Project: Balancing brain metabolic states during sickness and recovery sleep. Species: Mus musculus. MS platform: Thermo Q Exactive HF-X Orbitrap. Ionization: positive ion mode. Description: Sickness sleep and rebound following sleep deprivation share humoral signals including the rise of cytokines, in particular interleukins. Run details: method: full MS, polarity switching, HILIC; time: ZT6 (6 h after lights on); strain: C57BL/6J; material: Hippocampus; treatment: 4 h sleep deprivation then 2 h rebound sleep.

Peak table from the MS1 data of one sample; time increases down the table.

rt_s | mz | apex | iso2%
535 | 147.0613 | 3.8e6 | -
535 | 189.1232 | 3.1e6 | -
535 | 112.9997 | 2.4e6 | -
535 | 120.0654 | 2.3e6 | -
535 | 122.0811 | 1.6e6 | -
536 | 77.0213 | 4.9e6 | -
536 | 542.0675 | 4.5e6 | -
536 | 309.0885 | 4.4e6 | -
536 | 77.0220 | 3.7e6 | -
536 | 245.0588 | 2.0e6 | -
536 | 125.0709 | 1.7e6 | -
536 | 428.0364 | 1.6e6 | -
536 | 100.0215 | 1.3e6 | -
536 | 73.7891 | 8.7e5 | -
537 | 233.0587 | 5.2e6 | -
537 | 147.0694 | 2.9e6 | -
537 | 291.0641 | 2.4e6 | -
537 | 162.0218 | 2.3e6 | -
537 | 142.0321 | 1.9e6 | -
537 | 524.0575 | 1.4e6 | -
537 | 454.1595 | 1.2e6 | -
537 | 76.0213 | 7.8e5 | -
537 | 329.0046 | 5.7e5 | -
538 | 130.0611 | 4.3e6 | -
538 | 147.0846 | 2.4e6 | -
538 | 130.0557 | 1.2e6 | -
538 | 290.0800 | 1.1e6 | -
539 | 130.0463 | 5.8e6 | -
539 | 147.1088 | 2.2e6 | -
539 | 308.1363 | 1.7e6 | -
539 | 308.0492 | 1.7e6 | -
539 | 308.0763 | 9.2e5 | -
539 | 213.0944 | 5.7e5 | -
539 | 85.0516 | 4.9e5 | -
541 | 131.0468 | 4.0e6 | -
541 | 144.9820 | 6.0e5 | -
543 | 147.5963 | 2.0e6 | -
543 | 146.5590 | 2.0e6 | -
543 | 358.1636 | 1.4e6 | -
543 | 112.0392 | 1.2e6 | -
543 | 130.4822 | 1.1e6 | -
543 | 129.6195 | 7.2e5 | -
544 | 147.0866 | 5.0e6 | -
544 | 130.0582 | 2.5e6 | -
544 | 85.0283 | 2.0e6 | -
544 | 130.0415 | 1.6e6 | -
544 | 85.0413 | 6.7e5 | -
545 | 130.0532 | 5.2e6 | -
545 | 330.0724 | 3.9e6 | -
545 | 169.0582 | 2.7e6 | -
546 | 425.0435 | 1.3e6 | -
546 | 172.0603 | 1.3e6 | -
546 | 293.1340 | 9.0e5 | -
546 | 463.1456 | 4.0e5 | -
546 | 219.1740 | 3.7e5 | -
547 | 367.1495 | 2.1e6 | -
547 | 131.0338 | 2.0e6 | -
547 | 190.1184 | 1.5e6 | -
547 | 351.0327 | 1.2e6 | -
547 | 360.1494 | 1.0e6 | -
547 | 148.5856 | 8.7e5 | -
547 | 147.5377 | 8.5e5 | -
548 | 105.0674 | 2.6e6 | -
548 | 295.1130 | 2.1e6 | -
549 | 82.0650 | 2.4e6 | -
549 | 170.0422 | 2.2e6 | -
549 | 148.0658 | 2.0e6 | -
549 | 266.1231 | 7.5e5 | -
550 | 128.0705 | 2.5e6 | -
550 | 86.0534 | 1.5e6 | -
550 | 207.1337 | 1.4e6 | -
550 | 251.1235 | 9.1e5 | -
550 | 256.0925 | 7.0e5 | -
551 | 80.0494 | 5.5e6 | -
551 | 90.0549 | 5.4e6 | -
551 | 315.1578 | 3.1e6 | -
551 | 68.0495 | 2.4e6 | -
551 | 768.1215 | 1.7e6 | -
551 | 384.5640 | 6.9e5 | -
551 | 207.1239 | 5.3e5 | -
551 | 125.0960 | 3.9e5 | -
553 | 206.0551 | 2.0e6 | -
553 | 103.7624 | 7.1e5 | -
553 | 163.0754 | 4.9e5 | -
553 | 249.1846 | 4.5e5 | -
554 | 184.0601 | 1.2e6 | -
554 | 427.1055 | 1.2e6 | -
554 | 470.1435 | 7.7e5 | -
554 | 491.1565 | 6.2e5 | -
555 | 326.0215 | 3.3e6 | -
555 | 491.0770 | 7.4e5 | -
555 | 245.1129 | 6.3e5 | -
555 | 448.1345 | 6.0e5 | -
556 | 279.1183 | 5.3e6 | -
556 | 176.0354 | 3.1e6 | -
556 | 395.1607 | 1.8e6 | -
556 | 389.9930 | 7.5e5 | -
556 | 385.9881 | 5.1e5 | -
556 | 94.0651 | 4.3e5 | -
557 | 86.0964 | 2.7e6 | -
557 | 423.0742 | 1.3e6 | -
557 | 177.0543 | 9.7e5 | -
557 | 104.0735 | 9.3e5 | -
557 | 98.0600 | 9.3e5 | -
557 | 156.0419 | 8.0e5 | -
557 | 241.1544 | 5.4e5 | -
557 | 158.1699 | 4.1e5 | -
558 | 70.0287 | 3.4e6 | -
558 | 176.0619 | 3.1e6 | -
558 | 158.0478 | 2.0e6 | -
558 | 101.0595 | 7.5e5 | -
558 | 117.0908 | 4.4e5 | -
558 | 358.0113 | 4.4e5 | -
559 | 399.1287 | 2.7e6 | -
559 | 455.0639 | 1.8e6 | -
559 | 157.0608 | 7.3e5 | -
559 | 310.1129 | 6.3e5 | -
559 | 123.1168 | 5.7e5 | -
559 | 464.1430 | 5.3e5 | -
559 | 108.0807 | 4.4e5 | -
560 | 177.0526 | 3.9e6 | -
560 | 351.1028 | 3.9e6 | -
560 | 144.0655 | 3.7e6 | -
560 | 198.0524 | 3.1e6 | -
560 | 138.0581 | 2.4e6 | -
560 | 646.1741 | 8.8e5 | -
560 | 159.0419 | 8.3e5 | -
560 | 327.2525 | 4.9e5 | -
560 | 159.0650 | 4.8e5 | -
560 | 151.0964 | 4.8e5 | -
560 | 304.2479 | 4.6e5 | -
560 | 384.0076 | 3.2e5 | -
560 | 105.0335 | 3.0e5 | -
561 | 251.0870 | 5.4e6 | -
561 | 98.0236 | 4.7e6 | -
561 | 373.0848 | 1.4e6 | -
561 | 162.0581 | 1.3e6 | -
561 | 439.1043 | 9.7e5 | -
561 | 194.1175 | 9.1e5 | -
561 | 294.0400 | 8.2e5 | -
561 | 345.1052 | 7.4e5 | -
561 | 320.0363 | 7.3e5 | -
561 | 175.3780 | 5.8e5 | -
561 | 355.2836 | 5.6e5 | -
561 | 517.4284 | 5.2e5 | -
561 | 149.1172 | 5.2e5 | -
561 | 254.0187 | 5.0e5 | -
561 | 371.1003 | 3.4e5 | -
563 | 110.0569 | 5.7e6 | -
563 | 176.0491 | 3.4e6 | -
563 | 83.0603 | 1.9e6 | -
563 | 193.0820 | 1.4e6 | -
563 | 135.0417 | 1.3e6 | -
563 | 79.0430 | 1.3e6 | -
563 | 285.1046 | 1.1e6 | -
563 | 176.7363 | 7.1e5 | -
563 | 91.0493 | 7.1e5 | -
563 | 99.0076 | 6.6e5 | -
563 | 405.0197 | 6.5e5 | -
563 | 111.0552 | 6.4e5 | -
563 | 181.1082 | 6.3e5 | -
563 | 242.0593 | 6.2e5 | -
563 | 175.0712 | 5.5e5 | -
563 | 453.1004 | 4.9e5 | -
563 | 92.0463 | 4.4e5 | -
563 | 134.4970 | 4.1e5 | -
563 | 306.1289 | 3.6e5 | -
563 | 254.0909 | 3.2e5 | -
563 | 122.0963 | 3.1e5 | -
564 | 134.0576 | 3.7e6 | -
564 | 238.0448 | 3.7e6 | -
564 | 214.0110 | 1.9e6 | -
564 | 134.0409 | 1.7e6 | -
564 | 176.0429 | 1.6e6 | -
564 | 210.0871 | 1.5e6 | -
564 | 176.0697 | 1.2e6 | -
564 | 134.0361 | 8.8e5 | -
564 | 252.1073 | 6.9e5 | -
564 | 171.1378 | 6.6e5 | -
564 | 116.1433 | 4.6e5 | -
564 | 95.0603 | 4.2e5 | -
564 | 164.0843 | 4.2e5 | -
564 | 238.9458 | 4.0e5 | -
565 | 118.0609 | 4.4e6 | -
565 | 110.0712 | 4.2e6 | -
565 | 134.0316 | 2.5e6 | -
565 | 275.0522 | 6.3e5 | -
565 | 228.1106 | 5.4e5 | -
565 | 314.1027 | 4.6e5 | -
566 | 168.0437 | 9.3e5 | -
566 | 114.0605 | 6.9e5 | -
566 | 150.0760 | 6.8e5 | -
566 | 310.0083 | 5.3e5 | -
566 | 388.0765 | 3.9e5 | -
567 | 118.0861 | 5.5e6 | -
568 | 306.0579 | 3.3e6 | -
568 | 384.1143 | 3.1e6 | -
568 | 263.0537 | 4.8e5 | -
568 | 340.0274 | 4.0e5 | -
568 | 90.0913 | 3.9e5 | -
